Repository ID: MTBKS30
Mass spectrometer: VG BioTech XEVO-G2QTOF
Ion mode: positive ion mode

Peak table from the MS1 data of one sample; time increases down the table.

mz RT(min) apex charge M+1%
139.992 8.72 2.3e2 - -
281.253 8.72 1.5e2 - -
153.131 8.72 1.3e2 - -
295.226 8.73 1.5e2 - -
126.972 8.73 1.3e2 - -
141.983 8.73 2.4e2 - -
297.245 8.75 3.5e2 - -
437.264 8.75 1.7e2 - -
251.201 8.75 1.3e2 - -
130.007 8.76 1.3e2 - -
227.201 8.76 1.7e2 - -
158.003 8.77 2.2e2 - -
148.058 8.77 1.6e2 - -
156.991 8.77 2.2e2 - -
142.119 8.77 1.5e2 - -
224.163 8.77 1.4e2 - -
165.982 8.78 2.0e2 - -
449.106 8.78 1.6e2 - -
163.043 8.79 1.6e2 - -
186.981 8.79 3.0e2 - -
335.261 8.79 1.9e2 - -
437.271 8.79 1.5e2 - -
132.529 8.79 1.3e2 - -
284.908 8.79 1.7e2 - -
523.269 8.79 1.7e2 - -
223.064 8.79 1.4e2 - -
130.048 8.79 1.3e2 - -
131.535 8.79 1.3e2 - -
297.242 8.80 2.3e2 - -
140.992 8.81 1.8e2 - -
449.112 8.81 1.2e2 - -
158.003 8.81 1.4e2 - -
147.933 8.82 1.4e2 - -
94.044 8.82 1.4e2 - -
158.959 8.82 3.2e2 - -
223.990 8.83 1.7e2 - -
158.006 8.83 1.5e2 - -
186.985 8.83 2.2e2 - -
188.958 8.83 1.6e2 - -
186.953 8.83 1.4e2 - -
279.229 8.83 2.9e2 - -
223.986 8.83 2.4e2 - -
151.033 8.83 1.5e2 - -
112.515 8.84 1.9e2 - -
393.062 8.84 1.3e2 - -
110.020 8.85 2.0e2 - -
163.039 8.85 4.1e2 - -
279.234 8.85 3.1e2 - -
153.128 8.85 1.2e2 - -
190.958 8.85 1.9e2 - -
199.166 8.85 1.2e2 - -
101.072 8.86 1.2e2 - -
158.004 8.86 2.0e2 - -
139.988 8.87 4.7e2 - -
224.163 8.87 1.4e2 - -
99.512 8.87 1.2e2 - -
149.931 8.87 1.9e2 - -
355.096 8.87 1.7e2 - -
90.506 8.88 4.8e2 - -
140.994 8.88 1.9e2 - -
112.519 8.88 2.3e2 - -
131.533 8.88 2.2e2 - -
153.125 8.88 1.2e2 - -
297.241 8.89 3.4e2 - -
130.966 8.89 1.4e2 - -
142.125 8.89 1.3e2 - -
223.989 8.89 2.6e2 - -
449.112 8.89 2.2e2 - -
213.184 8.89 1.6e2 - -
227.200 8.90 1.3e2 - -
90.509 8.90 1.8e2 - -
141.979 8.90 1.6e2 - -
224.165 8.90 1.6e2 - -
251.196 8.90 1.3e2 - -
160.097 8.90 1.7e2 - -
115.965 8.90 1.6e2 - -
182.960 8.93 1.5e2 - -
126.971 8.93 1.3e2 - -
142.122 8.93 1.7e2 - -
110.021 8.94 1.9e2 - -
169.976 8.95 2.0e2 - -
227.202 8.95 1.7e2 - -
130.048 8.95 1.5e2 - -
91.503 8.95 2.8e2 - -
101.071 8.96 1.3e2 - -
281.245 8.96 2.8e2 - -
158.001 8.97 1.7e2 - -
94.043 8.97 1.6e2 - -
353.207 8.97 1.3e2 - -
188.958 8.97 2.0e2 - -
141.983 8.98 2.2e2 - -
297.247 8.98 1.7e2 - -
182.985 8.98 1.2e2 - -
109.522 8.98 1.2e2 - -
174.957 8.98 1.2e2 - -
130.006 8.98 1.2e2 - -
110.018 8.98 1.7e2 - -
156.993 8.99 2.5e2 - -
255.232 8.99 1.4e2 - -
142.989 8.99 1.2e2 - -
224.166 8.99 1.5e2 - -
190.961 8.99 1.2e2 - -
106.087 8.99 1.4e2 - -
281.255 9.00 1.4e2 - -
186.975 9.01 2.1e2 - -
355.100 9.01 1.8e2 - -
241.216 9.01 1.4e2 - -
281.249 9.02 2.5e2 - -
130.050 9.02 1.2e2 - -
163.038 9.02 3.6e2 - -
385.343 9.02 2.3e2 - -
186.953 9.02 1.2e2 - -
90.509 9.03 2.1e2 - -
158.961 9.03 3.7e2 - -
131.535 9.03 1.6e2 - -
148.060 9.03 1.6e2 - -
169.980 9.03 1.3e2 - -
160.096 9.03 1.2e2 - -
297.239 9.04 1.9e2 - -
147.930 9.04 1.7e2 - -
131.533 9.05 3.2e2 - -
91.506 9.05 3.0e2 - -
335.206 9.05 1.6e2 - -
227.200 9.05 2.0e2 - -
284.909 9.05 1.9e2 - -
456.681 9.06 3.1e2 - -
188.958 9.06 2.2e2 - -
130.050 9.06 1.8e2 - -
156.990 9.06 1.8e2 - -
142.123 9.06 2.3e2 - -
456.694 9.06 1.8e2 - -
85.076 9.06 1.2e2 - -
478.290 9.07 3.2e2 - -
158.004 9.07 2.8e2 - -
190.956 9.07 2.0e2 - -
141.985 9.07 2.3e2 - -
457.175 9.07 1.3e2 - -
279.234 9.08 2.9e2 - -
140.993 9.08 2.4e2 - -
355.103 9.08 1.4e2 - -
165.981 9.08 1.4e2 - -
353.087 9.08 1.3e2 - -
91.503 9.10 3.5e2 - -
158.966 9.10 1.9e2 - -
188.959 9.10 1.7e2 - -
94.044 9.10 1.4e2 - -
112.518 9.11 4.1e2 - -
110.020 9.11 3.1e2 - -
213.186 9.11 1.5e2 - -
279.227 9.11 1.7e2 - -
130.966 9.11 1.2e2 - -
90.510 9.12 2.4e2 - -
449.107 9.12 1.9e2 - -
188.955 9.12 1.8e2 - -
131.531 9.12 1.5e2 - -
147.933 9.12 1.4e2 - -
128.951 9.12 1.4e2 - -
158.960 9.12 3.2e2 - -
478.301 9.12 2.2e2 - -
148.062 9.12 1.7e2 - -
130.050 9.13 1.5e2 - -
355.096 9.13 1.2e2 - -
158.005 9.15 2.1e2 - -
153.125 9.15 1.6e2 - -
163.041 9.15 3.8e2 - -
521.351 9.15 2.2e2 - -
140.995 9.15 2.2e2 - -
297.246 9.15 1.7e2 - -
126.975 9.15 1.2e2 - -
149.932 9.16 2.0e2 - -
200.203 9.16 1.7e2 - -
186.959 9.16 1.4e2 - -
142.125 9.17 1.5e2 - -
186.984 9.17 3.1e2 - -
141.984 9.17 1.8e2 - -
171.151 9.17 1.5e2 - -
130.009 9.17 1.2e2 - -
284.334 9.17 3.5e2 - -
182.965 9.17 1.2e2 - -
176.091 9.18 1.5e2 - -
106.086 9.19 1.8e2 - -
148.055 9.19 1.3e2 - -
140.995 9.19 1.6e2 - -
101.069 9.19 1.4e2 - -
171.140 9.20 1.3e2 - -
186.981 9.20 3.4e2 - -
131.533 9.20 2.4e2 - -
156.991 9.20 2.3e2 - -
520.330 9.20 2.2e2 - -
223.987 9.20 2.2e2 - -
200.199 9.20 2.1e2 - -
281.250 9.20 2.0e2 - -
227.200 9.21 2.0e2 - -
279.229 9.21 2.6e2 - -
182.959 9.21 2.3e2 - -
178.989 9.21 1.2e2 - -
182.968 9.21 1.7e2 - -
91.501 9.22 2.0e2 - -
147.931 9.22 1.7e2 - -
141.980 9.22 1.6e2 - -
149.928 9.22 1.5e2 - -
142.122 9.22 1.4e2 - -
297.232 9.23 1.4e2 - -
130.966 9.23 1.4e2 - -
153.127 9.23 1.3e2 - -
158.003 9.23 1.9e2 - -
140.998 9.23 1.4e2 - -
279.235 9.24 2.5e2 - -
281.242 9.24 2.1e2 - -
355.103 9.24 1.4e2 - -
186.988 9.24 1.2e2 - -
255.234 9.25 2.4e2 - -
223.986 9.25 1.6e2 - -
143.960 9.25 1.6e2 - -
195.990 9.25 1.5e2 - -
297.247 9.25 1.5e2 - -
188.958 9.25 2.0e2 - -
284.912 9.25 1.6e2 - -
171.149 9.25 1.6e2 - -
114.015 9.25 1.3e2 - -
140.994 9.29 1.8e2 - -
279.231 9.29 1.5e2 - -
148.058 9.29 1.4e2 - -
109.521 9.29 1.7e2 - -
149.932 9.29 1.7e2 - -
327.075 9.29 1.6e2 - -
165.982 9.29 1.4e2 - -
255.231 9.30 1.8e2 - -
478.293 9.30 2.8e2 1 42
130.050 9.30 2.2e2 - -
91.508 9.30 1.3e2 - -
223.985 9.31 1.8e2 - -
312.254 9.31 1.7e2 - -
106.085 9.31 1.4e2 - -
256.917 9.31 1.8e2 - -
213.183 9.31 1.3e2 - -
171.143 9.31 1.2e2 - -
311.263 9.31 3.0e2 - -
91.502 9.31 2.8e2 - -
521.347 9.31 1.5e2 - -
279.224 9.32 1.2e2 - -
112.519 9.32 3.0e2 - -
141.980 9.32 1.8e2 - -
290.613 9.33 1.6e2 - -
132.531 9.33 1.3e2 - -
195.991 9.33 1.5e2 - -
520.338 9.33 4.6e2 - -
449.104 9.33 1.4e2 - -
158.003 9.33 1.2e2 - -
91.504 9.34 2.4e2 - -
478.300 9.34 1.3e2 - -
312.265 9.35 1.6e2 - -
521.336 9.35 1.4e2 - -
141.983 9.35 2.6e2 - -
279.231 9.35 2.1e2 - -
186.981 9.35 3.2e2 - -
151.038 9.36 1.4e2 - -
255.230 9.36 2.3e2 - -
465.260 9.36 1.5e2 - -
130.052 9.37 1.6e2 - -
312.259 9.37 1.2e2 - -
131.532 9.37 2.6e2 - -
158.962 9.37 2.5e2 - -
223.987 9.37 2.4e2 - -
94.044 9.37 1.9e2 - -
326.377 9.37 3.4e2 1 32
190.959 9.37 1.7e2 - -
381.078 9.37 1.6e2 - -
148.060 9.38 2.4e2 - -
149.931 9.38 1.7e2 - -
297.248 9.38 1.3e2 - -
153.129 9.38 1.3e2 - -
147.931 9.38 1.9e2 - -
224.162 9.39 1.6e2 - -
102.033 9.39 1.2e2 - -
131.534 9.39 2.8e2 - -
353.084 9.39 1.4e2 - -
101.072 9.39 1.3e2 - -
130.046 9.40 1.8e2 - -
158.956 9.40 1.5e2 - -
255.232 9.40 2.5e2 - -
148.060 9.41 1.9e2 - -
140.995 9.42 2.3e2 - -
284.909 9.42 1.7e2 - -
188.958 9.42 1.7e2 - -
101.067 9.42 1.3e2 - -
171.144 9.45 1.2e2 - -
94.045 9.45 2.0e2 - -
190.958 9.45 2.0e2 - -
151.034 9.45 1.4e2 - -
182.964 9.45 1.4e2 - -
144.982 9.45 1.3e2 - -
110.021 9.46 2.2e2 - -
142.123 9.46 2.0e2 - -
284.913 9.46 1.4e2 - -
147.933 9.46 1.6e2 - -
311.256 9.47 4.4e2 - -
279.229 9.47 2.8e2 - -
148.062 9.47 2.0e2 - -
182.962 9.47 1.3e2 - -
186.980 9.47 3.5e2 - -
255.235 9.47 2.2e2 - -
465.265 9.47 1.5e2 - -
85.076 9.47 1.6e2 - -
158.001 9.47 1.3e2 - -
91.502 9.48 2.0e2 - -
160.096 9.48 1.5e2 - -
109.521 9.48 1.2e2 - -
290.613 9.49 2.0e2 - -
171.151 9.49 1.2e2 - -
90.503 9.49 3.8e2 - -
279.227 9.49 1.9e2 - -
142.124 9.49 1.4e2 - -
112.519 9.50 3.5e2 - -
281.243 9.50 1.6e2 - -
279.094 9.51 1.2e2 - -
153.124 9.51 1.4e2 - -
465.256 9.51 1.3e2 - -
151.037 9.52 1.5e2 - -
186.975 9.52 2.0e2 - -
335.199 9.52 1.8e2 - -
163.040 9.53 4.3e2 - -
141.979 9.53 2.1e2 - -
297.244 9.53 1.7e2 - -
113.016 9.54 4.1e2 - -
148.059 9.54 2.2e2 - -
110.018 9.54 1.4e2 - -
140.992 9.54 1.2e2 - -
188.955 9.54 1.6e2 - -
131.534 9.55 4.0e2 - -
281.241 9.55 1.6e2 - -
160.096 9.55 2.1e2 - -
141.985 9.55 1.8e2 - -
186.985 9.55 2.4e2 - -
279.237 9.55 2.1e2 - -
171.148 9.55 1.3e2 - -
142.989 9.56 1.9e2 - -
147.929 9.56 1.8e2 - -
142.124 9.56 1.7e2 - -
176.092 9.56 1.7e2 - -
94.044 9.57 1.6e2 - -
279.231 9.57 3.0e2 - -
281.247 9.57 2.1e2 - -
158.959 9.57 1.7e2 - -
188.957 9.57 1.6e2 - -
140.996 9.57 2.3e2 - -
195.992 9.57 1.5e2 - -
311.254 9.58 4.0e2 - -
148.062 9.58 2.3e2 - -
130.051 9.58 1.8e2 - -
290.613 9.58 1.8e2 - -
256.913 9.58 1.5e2 - -
125.961 9.58 1.3e2 - -
160.982 9.59 1.5e2 - -
178.989 9.59 1.4e2 - -
156.988 9.59 2.0e2 - -
101.070 9.59 1.4e2 - -
224.159 9.59 1.3e2 - -
151.034 9.60 2.5e2 - -
158.963 9.60 1.4e2 - -
110.022 9.60 1.2e2 - -
255.235 9.63 2.7e2 - -
156.995 9.63 1.6e2 - -
355.106 9.63 1.6e2 - -
147.932 9.63 1.4e2 - -
213.182 9.63 1.2e2 - -
158.958 9.63 1.5e2 - -
111.523 9.63 3.6e2 - -
281.246 9.63 1.2e2 - -
90.507 9.64 3.6e2 - -
449.114 9.64 1.4e2 - -
188.958 9.65 2.2e2 - -
182.960 9.65 1.9e2 - -
158.985 9.65 1.4e2 - -
355.417 9.65 1.4e2 - -
190.956 9.65 2.4e2 - -
99.511 9.65 1.5e2 - -
195.992 9.65 1.2e2 - -
110.019 9.66 2.7e2 - -
255.230 9.66 2.5e2 - -
91.501 9.66 2.1e2 - -
279.227 9.66 2.1e2 - -
85.077 9.66 1.7e2 - -
354.412 9.66 4.7e2 - -
163.037 9.66 4.1e2 - -
355.410 9.67 2.0e2 - -
142.122 9.67 1.5e2 - -
153.127 9.67 1.4e2 - -
186.979 9.67 3.2e2 - -
141.984 9.67 3.0e2 - -
90.508 9.67 4.4e2 - -
281.254 9.67 1.2e2 - -
112.519 9.68 3.4e2 - -
182.959 9.68 1.7e2 - -
186.984 9.68 3.7e2 - -
255.234 9.68 2.6e2 - -
140.999 9.68 1.7e2 - -
106.087 9.68 1.3e2 - -
283.263 9.69 2.0e2 - -
449.115 9.69 1.5e2 - -
